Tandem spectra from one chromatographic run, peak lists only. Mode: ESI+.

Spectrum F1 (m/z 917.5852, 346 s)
915.4292 41
913.4117 41
900.5427 36
826.5562 183
825.5555 947
825.4519 36
822.6127 162
821.5998 522
820.5981 999
804.5712 39
803.5616 62
789.9855 47
701.3510 33
301.2687 42
257.2509 59
247.9355 45
221.1431 47
177.1125 78
133.0851 143
119.0886 39
89.0586 202
87.0400 33

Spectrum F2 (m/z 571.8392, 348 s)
569.2896 185
534.3416 405
532.3639 392
531.8679 363
530.3998 178
529.8887 457
529.3840 639
524.3380 253
523.8476 328
523.3437 392
521.3688 464
520.8743 688
357.7722 178
333.1950 182
283.2200 208
232.1310 191
221.1383 237
177.1138 564
133.0853 999
127.1424 211
117.0664 175
89.0587 827

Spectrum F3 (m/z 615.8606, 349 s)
612.3032 227
578.3703 563
576.8849 202
576.3862 195
575.8882 634
573.9109 352
573.4103 279
567.3721 211
564.3423 192
541.3041 388
539.4221 330
481.2734 215
397.2616 186
301.2136 218
269.2098 218
265.1654 259
177.1114 384
166.0905 253
147.1189 240
133.0852 967
89.0582 999
85.0991 237

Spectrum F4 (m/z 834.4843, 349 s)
832.5521 21
739.5087 112
738.5050 399
737.5026 999
734.5560 61
733.5503 111
732.5363 25
653.3476 22
339.2375 21
177.1124 26
159.1177 25
145.1002 22
133.0852 27
89.0578 34

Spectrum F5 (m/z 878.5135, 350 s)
862.4693 31
803.5671 31
783.5411 122
782.5314 418
781.5287 999
778.5811 80
777.5755 80
760.5382 20
619.9966 21
233.0635 20
133.0857 31

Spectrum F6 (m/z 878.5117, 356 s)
783.5356 100
782.5316 407
781.5288 999
779.5911 24
778.5717 34
777.5741 87
776.5724 24
177.1111 24
133.0868 33
89.0572 36

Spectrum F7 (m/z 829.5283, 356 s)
826.5059 24
826.0425 28
738.5017 176
737.5031 999
737.3907 29
734.5502 133
733.5533 365
733.4759 26
732.5496 760
717.5329 36
716.5231 42
715.5242 109
547.3269 38
397.2756 26
397.2378 24
301.2653 26
257.2489 62
221.1397 33
213.2193 24
177.1125 133
133.0840 168
89.0589 64

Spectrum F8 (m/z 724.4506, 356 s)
722.9503 47
722.4789 49
721.4750 47
721.3359 64
649.4484 406
646.4995 112
645.4940 457
644.4954 999
627.4691 109
421.1740 48
386.1809 79
385.1787 252
298.6760 42
298.2408 43
297.2430 183
247.2133 61
213.2196 58
177.1120 93
133.0846 365
117.0908 40
89.0576 70
85.0990 92

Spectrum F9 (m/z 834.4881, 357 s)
739.5097 101
738.5065 416
737.5040 999
734.5516 24
733.5469 79
732.5424 21
89.0586 25

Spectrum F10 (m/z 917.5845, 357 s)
905.5187 39
901.5735 21
900.5524 27
841.5216 24
826.5558 223
825.5574 999
823.6064 35
822.6028 120
821.6054 370
820.5980 841
804.5815 36
803.5786 101
635.3876 28
301.2733 51
265.1684 21
257.2435 26
221.1419 55
213.2200 25
177.1124 69
133.0863 136
131.0699 31
89.0599 49

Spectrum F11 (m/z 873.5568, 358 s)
870.5795 25
856.5391 27
782.5277 172
781.5308 999
781.4089 33
779.5255 20
778.5787 80
777.5767 448
776.5750 860
776.5002 67
759.5400 96
397.2337 21
309.1874 22
301.2713 43
265.1607 20
257.2487 40
221.1380 45
177.1101 87
175.0970 31
133.0858 174
89.0592 150

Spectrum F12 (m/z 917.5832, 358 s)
913.4710 21
900.5600 68
827.5668 28
826.5601 288
825.5535 999
823.5803 21
822.6113 203
821.6052 416
820.5978 976
803.5760 96
353.2219 23
257.2495 43
178.1137 21
177.1133 167
169.1911 42
133.0850 188
89.0581 43

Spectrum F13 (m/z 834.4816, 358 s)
817.4495 22
759.5485 24
739.5049 94
738.5087 346
737.5030 999
734.5559 57
733.5581 81
716.5244 20
279.2106 28
133.0864 37
89.0582 23

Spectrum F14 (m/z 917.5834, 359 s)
913.5910 35
900.5577 45
826.5626 267
825.5544 999
822.6076 130
821.6022 353
820.6030 862
820.5018 43
820.4385 30
804.5599 35
803.5873 74
789.9874 38
363.2717 33
301.2724 35
257.2435 34
221.1382 32
213.2210 63
189.0431 34
177.1117 72
175.0934 28
133.0850 157
89.0606 83

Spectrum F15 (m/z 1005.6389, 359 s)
1003.5137 38
1002.0723 30
988.6103 43
916.6157 33
915.6268 37
914.6053 225
913.6105 999
910.6543 136
909.6555 385
908.6506 944
891.6246 74
546.8605 29
385.1792 32
287.1126 43
265.1589 36
221.1340 52
219.1275 32
213.2177 52
193.1036 41
177.1103 100
175.0951 61
133.0849 178

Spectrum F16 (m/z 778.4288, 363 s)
776.4466 999
723.3586 368
721.3631 713
701.3744 444
661.3588 409
641.3531 567
639.3819 432
603.3055 479
579.3556 438
543.2916 508
541.3170 397
521.3066 467
483.2823 374
341.2480 409
247.2049 508
216.1883 380
206.0409 350
187.1484 350
185.1290 380
161.1312 432
133.0882 830
89.0611 748

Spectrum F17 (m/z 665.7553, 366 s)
665.7578 804
664.1033 319
663.7717 324
661.7371 116
660.4157 171
660.0781 264
659.7502 241
658.4299 183
658.0964 157
451.2279 121
291.2315 262
247.2047 200
221.1378 280
177.1111 539
166.0923 148
133.0848 999
131.0686 179
127.1461 131
121.0625 164
89.0582 580
87.0427 119
85.0999 160

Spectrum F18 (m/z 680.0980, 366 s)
680.0967 624
678.4490 335
674.7632 117
674.4189 149
673.1044 136
291.2300 228
265.1642 122
247.2044 335
243.1515 188
221.1378 317
210.1184 128
199.1245 136
177.1109 557
165.0907 146
147.0795 141
133.0842 999
131.0690 158
124.0783 130
121.0631 121
89.0584 696
87.0431 141
85.0993 140

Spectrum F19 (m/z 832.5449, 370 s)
832.5459 999
827.0114 42
826.5204 36
825.0301 51
824.5323 87
824.0358 99
817.5579 43
495.2577 39
407.2082 51
291.2305 86
248.2073 45
247.2057 164
228.2031 138
227.2001 885
221.1373 59
177.1111 212
147.0787 40
144.0763 38
133.0853 431
131.0689 37
89.0583 312
87.0433 71

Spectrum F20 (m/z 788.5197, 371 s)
788.5225 243
780.5080 35
773.5306 48
291.2310 45
247.2053 45
228.2031 138
227.2003 999
177.1115 74
133.0853 132
89.0584 141

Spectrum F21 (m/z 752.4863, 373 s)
752.4859 999
749.9572 16
749.5365 26
749.4510 17
748.5312 36
551.3032 25
229.2063 21
228.2046 35
227.2003 48
133.0850 24
89.0582 16

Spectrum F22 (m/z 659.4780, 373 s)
659.4775 259
642.4510 51
641.4482 149
228.2038 158
227.2004 999
177.1112 40
133.0850 65
89.0591 56

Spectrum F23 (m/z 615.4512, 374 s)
615.4512 163
598.4242 52
597.4214 134
228.2036 147
227.2002 999
177.1120 25
133.0855 57
89.0588 49

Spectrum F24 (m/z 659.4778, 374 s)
659.4772 252
642.4523 55
641.4479 150
228.2036 151
227.2003 999
177.1118 29
133.0850 63
89.0588 54

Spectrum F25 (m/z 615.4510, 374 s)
615.4504 154
598.4249 44
597.4223 145
228.2037 143
227.2003 999
177.1117 21
133.0849 43
89.0590 40

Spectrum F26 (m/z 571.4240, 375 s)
571.4244 100
554.3990 58
553.3957 158
228.2035 155
227.2004 999
177.1117 25
133.0854 41
89.0590 39

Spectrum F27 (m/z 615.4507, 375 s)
615.4512 193
598.4252 55
597.4222 175
228.2039 153
227.2004 999
177.1117 27
133.0852 50
89.0590 41

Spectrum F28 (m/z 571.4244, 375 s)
571.4236 108
554.3984 56
553.3950 164
228.2036 152
227.2004 999
177.1116 22
133.0853 40
89.0589 37

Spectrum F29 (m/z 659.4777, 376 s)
659.4777 198
642.4510 40
641.4483 116
228.2039 160
227.2005 999
177.1115 25
133.0855 58
89.0590 48

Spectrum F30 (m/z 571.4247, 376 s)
571.4246 132
554.3982 66
553.3948 209
228.2035 151
227.2003 999
177.1116 26
133.0852 44
89.0586 32

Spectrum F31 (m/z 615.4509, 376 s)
615.4516 161
598.4248 50
597.4209 148
228.2040 155
227.2004 999
177.1117 21
133.0853 47
89.0591 43

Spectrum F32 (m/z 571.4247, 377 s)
571.4240 101
554.3987 50
553.3951 157
228.2038 143
227.2004 999
133.0854 41
89.0588 36

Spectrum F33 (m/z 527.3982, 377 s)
527.3989 52
510.3726 44
509.3688 151
228.2039 147
227.2006 999
133.0852 35
89.0591 25

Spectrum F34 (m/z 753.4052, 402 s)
753.4030 999
751.8264 100
751.4778 122
751.4227 311
750.4695 215
750.4090 56
749.4597 185
694.3901 94
693.3868 168
691.4011 73
634.3707 66
633.3578 90
573.3317 58
571.3588 40
513.3192 107
325.2743 203
307.2614 100
221.1399 52
177.1118 65
133.0820 49
93.0713 40
89.0575 67

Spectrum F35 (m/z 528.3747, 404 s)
528.3729 35
526.4274 21
525.3124 30
522.8458 29
522.3215 31
520.3554 22
509.4018 21
337.7279 21
315.2186 20
256.2344 174
255.2317 999
243.1540 42
227.2019 35
211.2036 52
177.1134 38
165.0908 21
133.0854 51
89.0595 120
87.0421 24

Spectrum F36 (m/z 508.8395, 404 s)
508.8370 37
507.2911 74
506.3193 22
500.3262 24
276.1594 32
257.2391 44
256.2369 160
255.2310 999
227.1986 23
177.1105 86
166.0903 32
133.0843 144
89.0596 96

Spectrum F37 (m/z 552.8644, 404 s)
552.8647 104
551.3171 136
550.8881 40
550.3444 70
544.8508 38
544.3503 115
542.8864 51
542.3804 55
493.2757 37
315.2145 35
256.2345 120
255.2322 999
231.2110 68
228.2053 80
227.2007 578
221.1361 41
211.2046 34
210.1094 47
177.1110 94
133.0860 144
95.0828 39
89.0576 96

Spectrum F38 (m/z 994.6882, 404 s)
994.6913 494
992.6017 41
991.5171 27
978.6577 24
977.6662 34
936.4706 38
935.4619 30
815.4354 27
756.4047 24
695.3819 23
635.3554 28
493.3306 31
299.2589 24
283.2602 25
257.2385 39
256.2337 123
255.2319 999
177.1124 32
159.1135 34
133.0839 133
131.0715 22
89.0602 82

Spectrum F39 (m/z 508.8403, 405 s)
508.8380 45
507.2932 52
500.8274 42
500.3290 28
377.2142 23
293.2070 27
256.2355 184
255.2312 999
227.1977 51
221.1413 23
211.2061 46
177.1109 49
133.0851 96
89.0586 116

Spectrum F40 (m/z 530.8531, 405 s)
530.8530 98
529.3363 42
528.8855 25
522.8437 21
522.3378 31
315.2139 33
293.2078 28
256.2360 165
256.2049 21
255.2319 999
254.1373 34
188.0995 30
177.1101 50
166.0894 25
147.1178 24
133.0853 144
89.0591 179

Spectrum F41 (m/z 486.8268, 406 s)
486.8241 21
478.8144 32
478.3116 39
256.2357 215
255.2314 999
232.1299 24
221.1383 25
211.2053 88
177.1118 52
133.0849 102
109.0998 25
95.0833 33
89.0589 114
85.1002 23

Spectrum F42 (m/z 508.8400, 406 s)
508.8448 29
507.2862 51
506.3182 21
500.8326 20
500.3309 56
315.2125 24
256.2332 150
255.2314 999
228.2014 29
227.2012 187
211.2006 31
210.1188 41
188.1029 26
177.1124 36
133.0849 58
95.0832 25
89.0594 113

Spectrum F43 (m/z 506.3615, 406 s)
500.8317 30
500.3227 38
497.8485 26
256.2356 155
255.2314 999
227.1995 84
211.2045 37
210.1158 22
177.1129 53
166.0912 27
144.0757 29
133.0849 100
95.0835 20
89.0581 109
85.0980 20

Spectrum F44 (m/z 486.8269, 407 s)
478.8111 21
478.3156 40
475.8266 21
256.2346 175
255.2307 999
233.2238 25
211.2053 97
210.1158 20
177.1128 31
133.0853 96
123.1172 22
95.0856 33
89.0578 41

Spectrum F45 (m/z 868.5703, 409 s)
868.5696 999
865.6254 37
864.6191 86
639.3597 21
257.2371 29
256.2355 75
255.2322 92
133.0856 17
89.0592 16

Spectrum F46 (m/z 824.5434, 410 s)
824.5444 999
821.5923 28
820.5911 64
595.3358 22
257.2383 26
256.2350 63
255.2321 73

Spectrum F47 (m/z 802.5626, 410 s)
802.5614 77
387.3124 22
256.2354 177
255.2318 999
177.1129 39
133.0849 74
89.0591 64

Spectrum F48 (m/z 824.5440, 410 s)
824.5441 999
821.5942 31
820.5930 54
595.3304 25
257.2391 21
256.2350 60
255.2309 70
133.0859 13

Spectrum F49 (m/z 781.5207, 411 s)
781.5223 105
779.5145 999

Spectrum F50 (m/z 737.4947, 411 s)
737.4943 102
735.4882 999

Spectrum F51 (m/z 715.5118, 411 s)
713.5069 146
387.3105 25
256.2353 177
255.2318 999
177.1114 43
133.0850 77
89.0589 58

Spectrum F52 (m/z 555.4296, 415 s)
555.4293 81
538.4037 57
537.3998 186
256.2348 170
255.2316 999
133.0851 28
89.0588 20

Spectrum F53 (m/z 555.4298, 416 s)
555.4294 104
538.4023 66
537.3998 232
257.2371 21
256.2351 157
255.2318 999
133.0852 29
89.0590 23

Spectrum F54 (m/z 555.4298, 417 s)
555.4288 77
538.4022 54
537.4001 178
256.2350 163
255.2320 999
133.0854 35
89.0592 20

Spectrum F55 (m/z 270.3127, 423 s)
270.3130 999
241.1906 84
230.1328 112
229.2171 75
139.1113 68
83.0808 100

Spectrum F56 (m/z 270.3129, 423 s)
270.3150 999
268.2650 85
260.9131 101
211.2041 43
197.2258 52
189.1638 76
189.1068 49
188.1560 87
182.1072 83
173.1860 72
167.1049 72
123.1145 52
111.1139 40
99.1152 54
85.1010 137

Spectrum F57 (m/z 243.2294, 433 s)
240.1369 400
186.2187 666
180.9876 688
158.0202 511
127.1488 710
99.1184 600
85.1012 999

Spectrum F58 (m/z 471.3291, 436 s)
471.3243 999
469.3151 260
468.9410 34
457.2904 38
454.3203 41
445.2133 45
410.2892 34
409.2572 32
387.2179 27
295.1349 40
288.2540 30
283.2664 59
280.2042 48
267.1676 49
251.0490 32
248.1792 51
234.2129 32
227.2001 27
189.1638 62
177.1641 43
147.0789 38
75.0684 37

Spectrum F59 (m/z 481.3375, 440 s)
479.3335 75
285.2713 27
284.2679 177
283.2625 999
239.2380 28
221.1375 66
177.1120 162
175.0967 36
155.0984 22
133.0849 320
89.0584 235

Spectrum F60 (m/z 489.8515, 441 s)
488.2958 101
487.3291 23
285.2660 22
284.2661 176
283.2631 999
239.2358 64
221.1376 24
199.1661 23
188.1047 23
177.1136 65
171.1349 81
166.0912 39
133.0858 110
89.0591 66

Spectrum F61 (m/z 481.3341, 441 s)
284.2674 208
283.2628 999
239.2388 32
221.1380 43
199.1245 22
177.1106 130
134.0900 20
133.0859 206
89.0583 217
87.0447 28

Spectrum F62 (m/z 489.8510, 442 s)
488.2973 66
487.3480 58
284.2677 166
283.2629 999
283.1730 32
239.2359 32
208.1411 23
177.1114 81
171.1389 49
133.0841 127
89.0584 54

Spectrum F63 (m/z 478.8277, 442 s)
470.3174 32
284.2656 153
283.2633 999
239.2401 58
210.1181 25
177.1123 83
133.0852 137
95.0846 21
89.0584 144

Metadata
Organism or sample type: Homo sapiens
Instrument: maXis
Study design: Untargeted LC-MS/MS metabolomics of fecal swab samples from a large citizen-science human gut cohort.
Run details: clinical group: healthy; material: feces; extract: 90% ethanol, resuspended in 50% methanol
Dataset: AmericanGut3K dataset
Keywords: Fecal
